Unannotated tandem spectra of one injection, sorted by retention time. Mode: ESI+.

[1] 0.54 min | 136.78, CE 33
88.80 124;
89.81 104;
90.85 66;
92.97 239;
94.87 59;
103.89 55;
107.94 93;
108.96 150;
117.88 954;
118.83 203;
136.91 999

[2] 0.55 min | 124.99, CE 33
57.05 13;
80.97 46;
81.97 45;
84.95 548;
86.91 12;
92.83 91;
95.80 40;
96.95 47;
97.85 48;
106.76 999;
109.01 41;
110.95 27;
114.10 20;
115.01 14;
122.73 28;
124.92 813

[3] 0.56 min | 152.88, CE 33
108.01 17;
109.08 14;
123.96 55;
124.96 24;
133.89 999;
134.92 545;
136.07 16;
143.63 26;
153.00 79

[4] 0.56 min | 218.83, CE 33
200.85 999;
218.84 456

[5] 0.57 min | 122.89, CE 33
104.85 999;
122.91 34

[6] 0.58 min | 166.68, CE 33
120.16 16;
120.83 85;
121.89 11;
122.94 85;
134.94 461;
138.16 29;
139.00 117;
148.69 999;
152.80 46;
156.85 15;
167.05 54

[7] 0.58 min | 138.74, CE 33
54.80 11;
68.92 57;
80.80 12;
82.75 67;
92.84 999;
94.01 33;
95.02 77;
96.11 20;
97.11 29;
98.94 39;
101.06 14;
108.72 122;
109.97 85;
110.94 111;
117.90 11;
119.89 268;
120.98 460;
126.86 76;
129.46 246;
130.19 12;
132.32 20;
139.02 499

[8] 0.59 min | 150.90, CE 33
123.12 15;
132.79 999;
151.07 37

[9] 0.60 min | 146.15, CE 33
57.92 32;
71.80 461;
74.81 244;
100.94 24;
112.04 129;
114.85 44;
129.07 999;
145.96 46

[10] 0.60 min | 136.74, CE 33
80.91 58;
88.79 70;
89.88 44;
90.84 56;
92.94 228;
100.03 50;
102.92 31;
103.80 37;
108.12 96;
109.03 210;
116.83 47;
117.82 800;
118.81 388;
136.98 999

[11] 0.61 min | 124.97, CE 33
67.77 11;
80.97 8;
104.98 15;
105.91 72;
106.89 675;
124.76 999

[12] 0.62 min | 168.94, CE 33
122.90 999;
141.00 20;
151.04 14

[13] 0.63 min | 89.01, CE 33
71.85 231;
88.91 999

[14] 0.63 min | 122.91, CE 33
122.85 999

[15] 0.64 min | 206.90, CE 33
122.73 999

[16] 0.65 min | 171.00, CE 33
109.04 60;
112.86 13;
122.70 50;
124.01 263;
124.91 999;
126.00 52;
139.11 11;
152.77 26;
153.91 501

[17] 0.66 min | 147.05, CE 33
100.92 16;
130.04 999

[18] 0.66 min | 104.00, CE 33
103.93 999

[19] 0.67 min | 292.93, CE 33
105.88 16;
129.99 86;
147.00 999

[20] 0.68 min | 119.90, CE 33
73.98 850;
101.89 999;
119.90 562

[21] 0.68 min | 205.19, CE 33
169.09 57;
170.06 410;
186.11 114;
187.09 999;
187.86 60

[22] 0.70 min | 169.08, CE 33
55.89 49;
73.98 362;
77.85 999;
99.97 11;
101.93 36;
121.92 65;
122.95 166;
133.09 13;
133.94 67;
139.77 21;
140.99 144;
150.10 53;
151.05 205;
151.98 902

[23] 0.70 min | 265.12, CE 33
80.98 11;
121.98 999;
143.96 561;
155.88 45

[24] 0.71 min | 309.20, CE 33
225.20 19;
273.14 210;
274.09 30;
291.24 999;
292.20 28

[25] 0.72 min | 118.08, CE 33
87.03 31;
99.87 999;
100.92 121;
117.88 845

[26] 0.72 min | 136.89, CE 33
90.88 358;
92.95 14;
108.08 24;
108.86 160;
118.91 999

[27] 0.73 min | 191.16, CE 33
61.92 225;
128.08 16;
145.01 11;
172.94 999;
174.01 318

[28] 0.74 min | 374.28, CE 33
152.14 15;
169.99 77;
188.04 12;
338.26 320;
339.13 999;
355.44 14;
356.35 39;
357.23 41

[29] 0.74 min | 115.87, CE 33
69.85 321;
115.91 999

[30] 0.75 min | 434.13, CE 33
162.96 14;
255.02 517;
415.37 10;
416.24 68;
416.85 999

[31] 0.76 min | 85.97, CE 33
56.89 1;
67.09 1;
86.14 999

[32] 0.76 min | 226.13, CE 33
84.91 18;
102.85 219;
123.91 999;
124.91 64

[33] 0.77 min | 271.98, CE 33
254.99 999

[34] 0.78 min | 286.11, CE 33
123.96 999;
250.93 58;
268.92 38

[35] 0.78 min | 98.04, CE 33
96.97 18;
97.90 999

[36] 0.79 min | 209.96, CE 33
193.04 999

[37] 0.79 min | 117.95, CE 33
99.00 11;
100.06 228;
100.85 999;
117.94 745

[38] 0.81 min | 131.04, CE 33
71.85 10;
113.98 999;
130.98 171

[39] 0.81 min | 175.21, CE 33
69.95 22;
83.95 17;
111.84 999;
113.00 29;
114.90 28;
115.96 22;
128.27 170;
128.98 713;
129.94 21;
139.89 17;
156.90 300;
158.09 44

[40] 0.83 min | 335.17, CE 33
122.89 999

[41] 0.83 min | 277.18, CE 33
83.96 13;
105.99 87;
132.11 55;
150.15 15;
162.11 163;
163.09 370;
164.20 36;
165.18 28;
170.03 44;
188.21 67;
194.11 480;
195.16 53;
201.10 25;
208.21 27;
219.25 704;
220.20 999;
221.19 115;
234.18 124;
235.22 18;
246.24 57;
247.26 14;
259.11 25

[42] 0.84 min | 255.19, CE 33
123.01 999

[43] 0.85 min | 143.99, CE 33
83.84 999;
96.99 14;
124.94 54;
125.91 33;
127.02 25;
143.97 325

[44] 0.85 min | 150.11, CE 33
102.85 5;
120.90 7;
123.06 30;
131.01 18;
131.90 32;
132.96 13;
149.94 999

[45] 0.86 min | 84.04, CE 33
83.94 999

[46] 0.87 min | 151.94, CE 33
88.96 10;
104.90 12;
116.18 10;
123.04 247;
123.99 46;
133.10 54;
134.81 999;
152.09 35

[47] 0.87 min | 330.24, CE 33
163.00 27;
198.03 19;
217.06 17;
240.46 18;
241.10 44;
258.92 388;
276.31 11;
276.97 69;
295.00 999;
312.06 17;
312.89 80

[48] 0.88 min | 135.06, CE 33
74.04 19;
87.82 78;
88.89 999;
106.33 119;
106.95 310;
115.94 167;
116.90 149;
117.91 15;
135.01 564

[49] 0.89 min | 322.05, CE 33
260.02 10;
260.96 23;
277.97 999;
305.01 14

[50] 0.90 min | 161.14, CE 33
118.01 17;
120.01 12;
129.96 999;
131.07 81;
132.04 32;
132.96 23;
141.93 11;
143.02 26;
143.90 29;
145.99 20;
161.08 223

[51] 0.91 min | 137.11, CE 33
135.97 999;
136.96 96

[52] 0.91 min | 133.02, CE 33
73.05 37;
73.90 34;
85.84 87;
86.95 350;
88.26 19;
88.97 49;
91.03 15;
97.02 87;
100.90 38;
102.92 15;
103.82 48;
105.03 139;
112.07 6;
113.89 293;
114.91 131;
115.90 14;
130.21 57;
132.99 999

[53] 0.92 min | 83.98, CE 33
83.01 15;
83.86 999

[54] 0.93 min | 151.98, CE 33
89.06 7;
106.95 6;
108.91 15;
109.90 38;
122.93 102;
124.10 18;
132.89 28;
134.00 16;
134.93 279;
136.05 15;
151.85 999

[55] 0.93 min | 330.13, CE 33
136.01 37;
163.05 27;
180.82 11;
198.08 23;
216.84 24;
241.03 31;
259.02 252;
277.02 75;
294.39 161;
295.12 999;
311.26 17;
312.37 61;
313.16 105

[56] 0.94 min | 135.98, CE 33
88.97 36;
106.88 14;
116.93 6;
135.94 999

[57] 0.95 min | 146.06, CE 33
59.91 58;
85.99 131;
86.93 408;
88.04 7;
98.94 8;
103.93 381;
111.03 13;
126.90 51;
127.99 576;
129.00 292;
129.93 7;
146.01 999

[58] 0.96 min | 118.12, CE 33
71.86 999;
117.93 366

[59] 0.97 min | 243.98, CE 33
83.82 44;
111.88 999;
215.15 18

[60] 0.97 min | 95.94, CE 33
63.05 16;
76.97 12;
78.82 83;
95.82 999

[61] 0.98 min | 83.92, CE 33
82.78 18;
83.82 999

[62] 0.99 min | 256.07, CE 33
123.95 999

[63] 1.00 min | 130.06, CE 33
66.88 5;
84.14 14;
84.99 128;
111.06 16;
112.06 158;
129.98 999

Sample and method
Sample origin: Nicotiana tabacum
Material: leaf
Method: LC-MS positive ion mode, Thermo LTQ
Strain: White Burley
Data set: M-CMV infected Nicotiana tabacum
